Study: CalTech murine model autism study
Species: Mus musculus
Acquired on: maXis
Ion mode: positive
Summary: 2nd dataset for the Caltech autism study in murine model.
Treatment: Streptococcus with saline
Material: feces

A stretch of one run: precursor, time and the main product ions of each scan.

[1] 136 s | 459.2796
mz = [457.224, 457.160, 457.083, 437.154, 429.208, 408.057, 359.097, 341.109, 333.077, 329.159, 323.087, 299.092, 287.133, 262.118, 251.103, 235.055, 226.087, 221.136, 213.066, 211.135, 194.094, 177.102, 169.062, 162.042, 156.069, 133.085, 107.047, 89.058];
y = [100, 67, 33, 34, 31, 36, 33, 63, 27, 31, 40, 29, 29, 46, 30, 32, 32, 52, 27, 37, 37, 27, 27, 28, 30, 70, 34, 100];

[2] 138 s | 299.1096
mz = [299.111, 297.212, 297.182, 297.110, 290.101, 288.084, 284.207, 281.125, 279.126, 269.042, 257.247, 255.115, 254.178, 248.095, 246.138, 239.151, 230.038, 227.103, 215.080, 212.031, 198.085, 198.046, 168.103, 151.150, 151.084, 151.039, 148.114, 86.099];
y = [100, 4, 7, 4, 5, 4, 4, 4, 5, 4, 5, 5, 5, 4, 4, 4, 4, 4, 4, 6, 5, 4, 4, 4, 4, 6, 5, 4];

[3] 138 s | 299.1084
mz = [299.107, 297.221, 297.146, 280.195, 279.129, 275.258, 257.247, 253.103, 251.127, 235.099, 234.091, 230.049, 226.132, 213.770, 213.067, 209.056, 201.121, 194.112, 191.066, 190.097, 185.093, 170.030, 166.085, 145.080, 138.053, 84.085, 84.046, 81.069];
y = [100, 5, 3, 4, 5, 8, 5, 5, 5, 7, 4, 6, 4, 5, 4, 3, 4, 4, 4, 4, 4, 4, 3, 3, 4, 5, 4, 8];

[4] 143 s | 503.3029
mz = [503.298, 501.251, 501.160, 500.300, 485.271, 386.102, 325.233, 324.228, 323.096, 308.201, 307.204, 306.207, 265.165, 250.144, 245.044, 237.131, 236.126, 235.145, 221.137, 191.076, 179.069, 177.114, 162.054, 161.016, 137.059, 133.085, 121.062, 89.060];
y = [95, 11, 7, 10, 22, 6, 11, 11, 7, 7, 14, 10, 11, 15, 8, 17, 100, 8, 7, 7, 8, 7, 6, 6, 42, 26, 6, 14];

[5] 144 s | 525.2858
mz = [525.290, 523.274, 523.229, 523.176, 522.279, 522.205, 507.260, 489.242, 463.299, 453.161, 410.188, 390.169, 380.083, 365.214, 343.105, 337.148, 327.125, 264.090, 248.132, 244.077, 232.071, 213.120, 199.065, 183.841, 150.065, 137.051, 120.134, 96.045];
y = [100, 6, 8, 8, 11, 9, 11, 6, 7, 6, 7, 7, 9, 6, 7, 6, 11, 7, 7, 8, 8, 10, 6, 6, 9, 6, 6, 8];

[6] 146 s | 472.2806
mz = [472.283, 470.292, 470.218, 470.158, 469.252, 457.167, 440.142, 437.013, 436.234, 325.150, 296.106, 290.041, 281.154, 236.134, 224.053, 213.122, 211.102, 207.113, 206.116, 205.130, 191.076, 177.057, 163.071, 149.056, 129.101, 123.042, 120.083, 86.098];
y = [100, 14, 20, 10, 10, 8, 7, 7, 8, 10, 8, 8, 8, 9, 9, 8, 10, 9, 31, 13, 12, 9, 7, 10, 9, 16, 11, 8];

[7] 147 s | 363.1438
mz = [361.219, 361.137, 361.100, 360.667, 346.126, 345.964, 339.992, 327.118, 309.995, 301.113, 277.150, 253.095, 250.131, 246.106, 238.854, 224.084, 209.077, 197.086, 191.065, 177.056, 163.075, 150.060, 149.058, 137.057, 136.049, 131.044, 104.110, 81.070];
y = [17, 22, 17, 12, 22, 12, 11, 30, 11, 29, 21, 18, 11, 20, 13, 11, 53, 12, 26, 23, 19, 12, 100, 24, 15, 13, 11, 11];

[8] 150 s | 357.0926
mz = [357.092, 355.293, 355.241, 355.195, 355.131, 338.158, 337.204, 332.121, 330.836, 323.087, 311.146, 307.157, 281.037, 259.078, 213.048, 202.044, 199.063, 197.128, 195.111, 164.092, 160.097, 151.113, 137.096, 137.058, 124.050, 110.073, 109.074, 85.065];
y = [100, 10, 7, 22, 13, 7, 8, 6, 7, 9, 8, 7, 8, 7, 8, 7, 8, 10, 6, 6, 7, 7, 7, 14, 8, 9, 7, 8];

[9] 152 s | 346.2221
mz = [346.221, 344.211, 344.125, 339.146, 331.135, 329.141, 328.146, 311.164, 287.105, 286.045, 275.161, 272.224, 258.103, 255.090, 248.092, 243.152, 241.144, 211.076, 201.072, 193.089, 182.086, 173.065, 147.117, 139.110, 132.083, 128.105, 127.836, 116.072];
y = [100, 13, 5, 5, 4, 6, 5, 4, 8, 4, 5, 5, 5, 6, 6, 5, 30, 5, 4, 5, 6, 4, 10, 13, 5, 6, 5, 5];

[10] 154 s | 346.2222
mz = [346.219, 344.290, 344.207, 344.158, 330.146, 327.142, 327.114, 326.241, 325.122, 308.672, 302.201, 298.173, 285.125, 241.141, 239.121, 235.087, 216.099, 204.061, 189.052, 173.135, 154.050, 141.062, 137.058, 137.014, 116.067, 115.075, 107.046, 85.030];
y = [100, 8, 84, 9, 7, 12, 22, 11, 9, 8, 8, 8, 12, 27, 11, 10, 7, 9, 7, 8, 9, 12, 49, 8, 8, 7, 10, 14];

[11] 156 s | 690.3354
mz = [690.336, 688.351, 688.255, 687.867, 687.277, 687.223, 673.338, 672.318, 636.318, 606.296, 511.235, 467.191, 442.193, 363.082, 347.127, 329.118, 313.159, 309.119, 301.123, 281.085, 248.089, 245.119, 213.124, 212.069, 200.094, 170.078, 150.053, 137.057];
y = [54, 8, 15, 6, 11, 7, 8, 18, 10, 9, 8, 7, 6, 10, 9, 7, 7, 8, 8, 6, 9, 10, 100, 14, 6, 7, 7, 14];

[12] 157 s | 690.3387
mz = [690.333, 688.740, 688.678, 688.261, 688.199, 687.299, 674.237, 672.318, 637.324, 636.294, 606.309, 585.204, 492.169, 483.243, 424.210, 424.177, 347.124, 337.115, 326.217, 311.099, 305.141, 249.098, 248.090, 230.046, 214.122, 213.124, 182.068, 164.069];
y = [29, 7, 7, 18, 8, 8, 8, 25, 7, 14, 7, 7, 8, 8, 8, 7, 8, 9, 8, 10, 8, 8, 13, 11, 22, 100, 16, 8];

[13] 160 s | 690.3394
mz = [690.344, 687.317, 687.263, 672.325, 636.329, 606.300, 585.690, 528.190, 522.184, 485.706, 478.220, 349.122, 347.148, 311.092, 301.122, 295.090, 283.112, 281.096, 258.076, 250.139, 248.094, 214.072, 213.121, 211.067, 192.069, 182.082, 163.038, 122.077];
y = [37, 8, 8, 15, 10, 8, 8, 10, 8, 9, 9, 14, 14, 8, 11, 12, 8, 10, 11, 8, 29, 8, 100, 8, 9, 25, 8, 8];

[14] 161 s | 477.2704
mz = [477.273, 475.203, 474.261, 458.130, 384.671, 373.668, 362.210, 355.131, 344.151, 339.152, 317.185, 296.114, 264.142, 263.137, 239.061, 233.166, 224.057, 215.137, 188.142, 187.145, 185.777, 182.086, 176.147, 146.062, 120.080, 116.069, 114.069, 107.087];
y = [100, 29, 16, 13, 14, 13, 32, 24, 17, 12, 13, 12, 23, 95, 13, 13, 13, 70, 16, 60, 13, 12, 17, 16, 22, 47, 16, 16];

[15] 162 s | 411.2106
mz = [411.213, 409.217, 409.128, 397.133, 393.285, 373.073, 353.407, 319.128, 297.187, 255.118, 236.141, 227.102, 226.106, 217.065, 208.097, 207.115, 198.111, 190.102, 186.088, 181.102, 172.097, 170.109, 167.086, 166.085, 165.052, 146.056, 138.052, 130.058];
y = [48, 46, 9, 13, 9, 8, 8, 12, 8, 10, 9, 14, 100, 8, 48, 9, 15, 11, 10, 12, 8, 9, 9, 35, 11, 9, 9, 12];

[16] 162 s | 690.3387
mz = [690.334, 672.326, 637.305, 636.312, 566.186, 478.214, 460.202, 430.175, 401.250, 396.186, 349.091, 347.127, 329.112, 328.118, 311.107, 301.123, 283.088, 257.081, 253.092, 248.103, 245.105, 235.120, 214.124, 213.124, 212.070, 208.067, 137.058, 126.026];
y = [69, 10, 8, 10, 7, 11, 7, 11, 7, 8, 6, 25, 22, 8, 20, 6, 7, 8, 6, 6, 6, 7, 11, 100, 7, 8, 9, 6];

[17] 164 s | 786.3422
mz = [786.353, 784.236, 769.277, 606.241, 582.258, 527.146, 482.259, 482.207, 481.210, 478.256, 374.165, 356.163, 318.156, 307.143, 306.146, 301.118, 291.158, 290.148, 274.125, 273.119, 246.128, 237.126, 205.097, 191.081, 188.070, 159.093, 146.059, 136.074];
y = [100, 10, 10, 14, 24, 15, 9, 12, 17, 10, 11, 11, 12, 10, 32, 19, 10, 24, 10, 55, 16, 16, 43, 23, 37, 19, 36, 38];

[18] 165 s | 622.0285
mz = [622.030, 620.328, 620.286, 620.247, 619.872, 619.281, 614.056, 606.241, 602.142, 571.336, 545.654, 540.003, 477.979, 441.171, 391.187, 387.177, 357.139, 346.175, 273.131, 263.151, 250.908, 245.933, 229.081, 209.144, 205.099, 192.096, 146.061, 110.073];
y = [100, 7, 6, 5, 6, 7, 5, 7, 6, 5, 5, 13, 7, 5, 6, 5, 5, 5, 8, 4, 5, 7, 6, 6, 9, 6, 10, 4];

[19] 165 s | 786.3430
mz = [786.346, 735.306, 607.254, 606.257, 588.251, 583.271, 582.253, 481.209, 402.157, 374.175, 319.126, 318.144, 314.152, 306.143, 301.117, 290.146, 273.121, 265.119, 245.130, 229.128, 206.098, 205.097, 191.078, 189.075, 188.067, 159.089, 146.058, 136.076];
y = [100, 6, 9, 15, 6, 6, 9, 8, 7, 7, 5, 12, 8, 40, 8, 8, 32, 20, 18, 7, 9, 28, 14, 7, 18, 5, 16, 42];

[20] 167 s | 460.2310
mz = [460.231, 458.201, 457.243, 452.466, 424.160, 401.165, 380.206, 377.058, 363.126, 353.123, 343.080, 339.043, 285.091, 284.118, 268.086, 263.135, 259.133, 237.126, 222.086, 221.080, 197.101, 177.053, 169.094, 152.061, 145.030, 137.059, 116.067, 104.048];
y = [43, 18, 13, 7, 12, 20, 8, 8, 7, 9, 11, 7, 7, 8, 10, 7, 10, 6, 11, 100, 11, 38, 7, 11, 11, 31, 9, 7];

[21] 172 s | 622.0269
mz = [622.031, 620.240, 619.330, 619.307, 619.211, 615.198, 605.239, 588.245, 565.715, 558.013, 550.556, 549.963, 506.762, 493.199, 492.204, 481.242, 455.987, 349.142, 314.142, 269.943, 258.096, 248.912, 222.113, 191.957, 187.109, 184.071, 183.071, 136.076];
y = [100, 6, 9, 6, 6, 6, 4, 7, 4, 6, 4, 4, 4, 6, 5, 5, 8, 4, 5, 5, 4, 6, 6, 6, 4, 6, 6, 6];

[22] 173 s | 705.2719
mz = [705.277, 703.263, 702.364, 702.322, 702.272, 702.213, 579.218, 578.215, 571.109, 561.205, 560.204, 517.182, 515.216, 498.213, 485.714, 462.176, 461.170, 446.131, 443.166, 390.157, 381.101, 350.103, 343.117, 341.124, 326.094, 252.125, 249.075, 224.052];
y = [99, 23, 11, 12, 16, 12, 18, 54, 12, 12, 14, 10, 12, 10, 12, 39, 100, 12, 57, 12, 15, 15, 12, 10, 11, 11, 10, 13];

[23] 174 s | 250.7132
mz = [250.715, 243.209, 242.211, 234.185, 233.193, 232.168, 220.120, 188.156, 186.111, 185.156, 171.112, 165.133, 159.118, 157.102, 155.122, 148.122, 147.121, 121.091, 119.081, 119.055, 108.096, 93.069, 82.076, 75.090];
y = [100, 9, 90, 10, 70, 10, 9, 9, 15, 12, 10, 9, 26, 9, 9, 10, 17, 10, 9, 9, 12, 9, 17, 10];

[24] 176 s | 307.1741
mz = [305.193, 305.140, 277.120, 275.164, 271.207, 269.705, 265.778, 262.145, 260.138, 217.059, 215.084, 215.055, 200.093, 191.975, 182.098, 177.132, 163.115, 153.099, 152.056, 131.086, 122.104, 119.087, 116.073, 114.062, 113.085, 113.059, 110.069, 84.080];
y = [8, 4, 4, 5, 5, 4, 4, 5, 5, 5, 5, 4, 4, 4, 4, 4, 5, 4, 6, 4, 5, 4, 4, 7, 4, 100, 7, 4];

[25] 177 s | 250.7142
mz = [248.205, 242.212, 240.171, 233.199, 229.109, 220.207, 218.053, 217.084, 211.067, 208.990, 205.160, 199.151, 198.152, 195.171, 194.154, 193.086, 178.107, 175.072, 171.115, 168.137, 165.129, 159.112, 153.135, 152.125, 133.102, 123.043, 121.105, 109.098];
y = [17, 100, 16, 48, 16, 16, 18, 19, 17, 24, 29, 16, 27, 17, 15, 17, 18, 20, 36, 16, 22, 21, 19, 17, 40, 39, 19, 26];

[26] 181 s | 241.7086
mz = [240.133, 236.201, 234.199, 233.201, 232.169, 217.023, 211.151, 205.157, 205.119, 204.083, 194.149, 193.161, 179.106, 175.148, 171.120, 169.095, 163.122, 160.127, 154.113, 153.132, 149.058, 148.115, 129.023, 123.079, 105.069, 99.042, 93.069, 79.053];
y = [38, 48, 34, 96, 35, 34, 41, 55, 37, 33, 42, 35, 40, 39, 54, 33, 37, 52, 34, 40, 48, 60, 38, 36, 100, 33, 48, 33];

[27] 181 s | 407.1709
mz = [405.191, 405.150, 371.149, 365.147, 356.219, 346.213, 346.183, 343.946, 299.093, 296.184, 236.098, 235.093, 231.012, 227.104, 223.128, 209.075, 194.089, 193.084, 191.041, 175.076, 174.056, 167.070, 159.115, 148.075, 146.058, 137.057, 128.055, 121.064];
y = [18, 15, 48, 17, 14, 24, 19, 17, 14, 16, 17, 100, 15, 16, 16, 60, 27, 64, 23, 99, 14, 61, 17, 19, 18, 17, 20, 19];

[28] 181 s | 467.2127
mz = [467.216, 465.315, 465.243, 456.708, 448.252, 432.145, 418.223, 376.077, 352.150, 350.180, 340.124, 300.243, 289.071, 286.063, 285.072, 270.199, 257.135, 225.094, 215.109, 206.124, 149.060, 145.098, 139.052, 137.059, 124.074, 119.086, 110.069, 81.070];
y = [100, 15, 5, 4, 5, 3, 3, 4, 4, 5, 4, 3, 4, 4, 4, 4, 3, 3, 8, 6, 4, 4, 4, 5, 4, 4, 5, 5];

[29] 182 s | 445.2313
mz = [445.227, 443.205, 443.180, 443.135, 442.161, 388.168, 387.114, 372.691, 292.150, 267.169, 260.094, 254.195, 253.143, 250.143, 245.039, 220.166, 205.102, 204.095, 198.094, 184.071, 178.090, 171.081, 163.123, 149.060, 137.098, 137.060, 129.074, 116.069];
y = [100, 19, 15, 23, 14, 15, 19, 24, 17, 49, 16, 16, 16, 20, 15, 17, 21, 23, 14, 20, 22, 16, 13, 20, 16, 66, 15, 26];

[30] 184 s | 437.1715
mz = [437.172, 435.231, 435.149, 434.246, 434.127, 425.737, 424.893, 420.142, 394.055, 379.098, 378.099, 377.976, 366.102, 350.075, 349.070, 336.097, 334.075, 306.049, 266.215, 262.222, 206.113, 201.811, 181.045, 166.086, 157.131, 137.059, 125.059, 103.034];
y = [100, 10, 6, 6, 5, 4, 4, 38, 4, 9, 48, 4, 5, 7, 9, 5, 5, 4, 4, 5, 6, 4, 9, 4, 5, 4, 5, 4];

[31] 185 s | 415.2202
mz = [415.223, 413.249, 413.220, 413.115, 399.169, 395.161, 348.217, 340.225, 311.198, 298.088, 291.117, 283.059, 267.173, 250.144, 237.159, 220.134, 217.140, 188.084, 179.068, 173.060, 167.068, 161.060, 149.062, 137.055, 131.049, 130.085, 129.103, 121.061];
y = [100, 14, 10, 28, 8, 9, 8, 8, 8, 8, 8, 9, 25, 23, 44, 31, 9, 11, 9, 10, 8, 9, 10, 16, 15, 9, 9, 10];

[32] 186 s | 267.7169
mz = [267.716, 258.711, 258.213, 250.207, 241.201, 241.154, 236.162, 232.185, 225.164, 224.094, 223.130, 211.162, 206.081, 203.181, 198.155, 197.127, 193.088, 187.112, 185.128, 183.112, 177.047, 166.140, 157.137, 147.113, 147.081, 146.127, 136.124, 83.083];
y = [67, 60, 44, 100, 94, 29, 29, 25, 31, 34, 25, 24, 21, 28, 31, 43, 19, 23, 21, 28, 49, 20, 24, 33, 20, 26, 19, 30];

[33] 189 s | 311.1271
mz = [311.124, 309.184, 309.131, 293.203, 291.193, 291.154, 273.191, 270.121, 269.110, 265.101, 261.088, 259.171, 211.068, 209.077, 200.095, 192.074, 191.105, 191.068, 171.083, 168.137, 163.072, 155.066, 151.080, 133.064, 121.098, 121.026, 107.049, 81.068];
y = [68, 8, 15, 5, 9, 4, 5, 7, 7, 4, 4, 7, 4, 14, 4, 12, 5, 100, 4, 6, 13, 4, 4, 17, 4, 4, 7, 5];

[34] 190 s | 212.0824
mz = [212.082, 210.099, 205.017, 204.035, 203.072, 202.153, 202.058, 200.043, 193.179, 193.050, 192.025, 187.004, 179.154, 178.046, 177.186, 173.040, 162.009, 160.050, 157.060, 151.029, 144.115, 143.995, 140.073, 133.062, 131.076, 107.041, 84.943, 84.083];
y = [100, 3, 6, 7, 5, 3, 20, 3, 4, 4, 3, 7, 3, 3, 3, 4, 2, 3, 2, 10, 4, 4, 2, 3, 4, 4, 3, 5];

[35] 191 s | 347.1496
mz = [345.184, 345.128, 345.090, 339.210, 331.743, 330.230, 328.768, 325.097, 313.243, 311.203, 311.128, 303.114, 295.235, 280.108, 277.218, 213.173, 209.080, 204.062, 191.067, 189.090, 177.124, 145.102, 138.056, 137.060, 133.063, 122.056, 121.099, 116.076];
y = [34, 15, 17, 14, 19, 14, 14, 14, 21, 15, 100, 17, 19, 13, 26, 19, 82, 14, 39, 20, 16, 14, 16, 21, 55, 18, 18, 14];

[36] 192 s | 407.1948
mz = [407.193, 405.254, 405.187, 387.207, 362.207, 338.719, 338.134, 323.185, 309.120, 289.114, 246.198, 241.155, 235.178, 213.157, 206.063, 204.022, 196.128, 184.045, 169.090, 168.137, 166.086, 144.097, 136.070, 128.111, 123.084, 123.043, 121.063, 114.067];
y = [100, 11, 11, 6, 9, 8, 7, 6, 9, 6, 6, 9, 7, 15, 9, 6, 8, 7, 6, 7, 10, 8, 11, 8, 6, 24, 13, 7];

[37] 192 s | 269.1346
mz = [269.138, 259.219, 258.712, 256.087, 252.084, 250.203, 250.154, 250.107, 246.159, 236.213, 232.189, 227.097, 224.090, 222.122, 219.127, 213.171, 204.242, 201.089, 190.156, 189.060, 185.131, 172.119, 168.100, 156.071, 145.103, 141.065, 135.111, 131.089];
y = [100, 7, 7, 9, 10, 19, 12, 7, 9, 10, 15, 7, 14, 8, 7, 10, 11, 8, 8, 10, 7, 7, 8, 12, 7, 7, 7, 9];

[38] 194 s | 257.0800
mz = [257.080, 254.020, 249.212, 242.069, 233.059, 225.057, 224.050, 215.164, 212.105, 212.052, 210.049, 203.091, 203.044, 198.057, 197.100, 194.044, 193.099, 188.063, 185.036, 164.065, 163.042, 159.078, 135.041, 127.055, 123.042, 121.067, 112.075, 107.050];
y = [100, 11, 11, 22, 68, 16, 22, 10, 11, 11, 10, 10, 48, 10, 11, 12, 9, 10, 10, 9, 22, 10, 18, 10, 33, 12, 23, 9];

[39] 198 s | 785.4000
mz = [785.401, 783.335, 725.678, 693.714, 671.338, 658.183, 574.308, 573.285, 556.609, 545.315, 545.282, 507.255, 500.217, 439.274, 427.195, 402.672, 393.194, 388.212, 387.207, 359.199, 313.211, 275.166, 260.140, 254.057, 213.123, 201.087, 134.064, 132.085];
y = [100, 10, 11, 9, 10, 9, 10, 58, 9, 9, 8, 8, 10, 8, 8, 10, 8, 16, 99, 10, 8, 8, 23, 9, 25, 8, 8, 45];

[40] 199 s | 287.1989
mz = [287.202, 285.124, 277.701, 275.090, 270.239, 268.235, 268.217, 264.170, 262.081, 258.113, 250.182, 243.135, 241.056, 227.176, 225.109, 213.059, 201.053, 175.147, 171.089, 168.082, 164.026, 159.111, 153.017, 142.076, 120.083, 120.053, 116.067, 97.068];
y = [76, 45, 30, 42, 100, 64, 65, 29, 27, 32, 35, 28, 26, 44, 43, 41, 30, 41, 27, 34, 27, 31, 30, 27, 35, 39, 28, 26];

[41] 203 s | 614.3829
mz = [614.384, 536.435, 535.430, 535.365, 534.427, 534.336, 518.414, 517.408, 516.415, 500.393, 499.389, 482.382, 481.378, 463.359, 460.344, 446.337, 445.338, 429.325, 428.314, 411.311, 410.305, 392.291];
y = [71, 4, 31, 2, 100, 4, 3, 17, 39, 3, 12, 2, 3, 4, 2, 4, 2, 2, 7, 4, 9, 4];

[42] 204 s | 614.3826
mz = [614.380, 612.298, 612.212, 611.426, 611.334, 611.321, 611.184, 536.425, 535.428, 534.427, 517.413, 516.413, 499.394, 498.411, 481.381, 446.323, 442.331, 411.309, 410.302, 392.289];
y = [51, 2, 3, 6, 3, 3, 2, 4, 28, 100, 12, 30, 3, 4, 3, 4, 2, 2, 3, 2];

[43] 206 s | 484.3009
mz = [484.300, 482.390, 482.283, 482.233, 482.190, 481.390, 481.305, 481.278, 466.297, 464.368, 463.261, 451.280, 440.305, 438.291, 429.253, 428.255, 345.138, 314.177, 309.219, 305.209, 260.100, 249.185, 201.120, 173.096, 163.043, 156.078, 126.089, 126.020];
y = [100, 5, 9, 7, 4, 24, 6, 5, 5, 8, 4, 5, 6, 4, 4, 4, 5, 4, 4, 4, 4, 4, 4, 4, 3, 10, 4, 4];

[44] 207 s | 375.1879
mz = [375.190, 373.249, 373.165, 373.145, 373.105, 366.668, 362.166, 356.759, 355.262, 355.192, 340.254, 329.674, 319.229, 311.040, 307.186, 305.241, 281.687, 260.091, 257.156, 225.058, 217.165, 204.061, 198.178, 173.131, 170.090, 145.100, 136.057, 95.083];
y = [100, 23, 12, 14, 7, 12, 7, 8, 8, 12, 9, 10, 9, 12, 7, 10, 9, 9, 8, 8, 8, 15, 10, 10, 11, 9, 10, 8];

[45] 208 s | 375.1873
mz = [375.188, 373.258, 373.177, 346.136, 343.115, 337.237, 336.832, 330.212, 330.088, 329.140, 321.240, 315.225, 312.200, 310.230, 294.209, 286.096, 259.180, 257.042, 237.071, 215.070, 213.052, 204.064, 201.080, 183.121, 161.098, 157.106, 126.059, 107.050];
y = [100, 12, 18, 10, 10, 11, 14, 11, 19, 11, 12, 10, 12, 10, 10, 12, 10, 10, 15, 10, 10, 16, 10, 11, 10, 16, 11, 11];

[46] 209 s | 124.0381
mz = [124.038, 117.953];
y = [100, 14];

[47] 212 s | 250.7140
mz = [249.168, 249.142, 249.108, 242.209, 242.177, 241.147, 239.177, 234.146, 233.194, 232.112, 213.163, 199.137, 198.142, 194.158, 183.154, 180.062, 179.085, 171.114, 168.144, 160.105, 157.099, 156.083, 147.113, 140.105, 112.074, 107.078, 93.068, 81.072];
y = [7, 9, 8, 100, 16, 7, 14, 8, 52, 8, 9, 8, 8, 12, 8, 8, 10, 8, 9, 11, 11, 11, 8, 10, 11, 10, 8, 7];

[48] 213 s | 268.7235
mz = [259.726, 258.988, 251.214, 251.187, 244.888, 242.212, 239.210, 234.189, 233.196, 213.159, 211.147, 199.153, 193.161, 185.139, 179.145, 178.138, 173.134, 170.106, 161.129, 159.118, 147.114, 145.100, 117.072, 112.073, 107.087, 90.980, 84.044, 83.087];
y = [6, 4, 16, 5, 4, 100, 8, 5, 38, 7, 5, 7, 5, 6, 12, 5, 8, 5, 5, 7, 7, 5, 5, 4, 8, 4, 4, 6];

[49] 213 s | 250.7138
mz = [250.715, 249.150, 249.081, 242.209, 239.213, 234.120, 233.196, 206.084, 206.058, 205.160, 201.173, 199.152, 186.139, 180.038, 170.132, 162.092, 157.106, 153.127, 150.953, 147.101, 145.103, 133.098, 127.021, 119.090, 117.057, 112.074, 85.026, 79.051];
y = [83, 12, 15, 100, 17, 12, 69, 12, 13, 11, 13, 25, 19, 13, 12, 12, 13, 11, 15, 13, 16, 15, 15, 13, 14, 12, 12, 14];

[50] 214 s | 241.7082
mz = [240.188, 239.175, 234.199, 233.196, 219.163, 213.181, 199.179, 198.137, 187.161, 186.141, 185.123, 183.118, 178.135, 173.140, 172.110, 170.141, 169.103, 159.127, 157.100, 150.115, 147.121, 143.079, 121.098, 112.074, 108.008, 105.065, 95.086, 75.088];
y = [41, 43, 22, 100, 33, 23, 33, 39, 24, 26, 33, 35, 30, 31, 22, 36, 22, 29, 33, 22, 22, 29, 39, 39, 23, 31, 28, 26];

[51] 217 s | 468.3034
mz = [468.307, 466.275, 465.248, 452.290, 448.279, 433.349, 422.303, 396.682, 388.684, 375.126, 368.357, 368.168, 364.129, 331.102, 279.182, 275.176, 274.162, 273.219, 271.206, 217.110, 213.118, 213.105, 209.078, 193.086, 175.073, 156.077, 151.077, 110.069];
y = [100, 14, 7, 4, 4, 3, 9, 3, 4, 4, 3, 4, 4, 5, 6, 3, 4, 4, 4, 4, 4, 5, 4, 5, 4, 17, 4, 10];
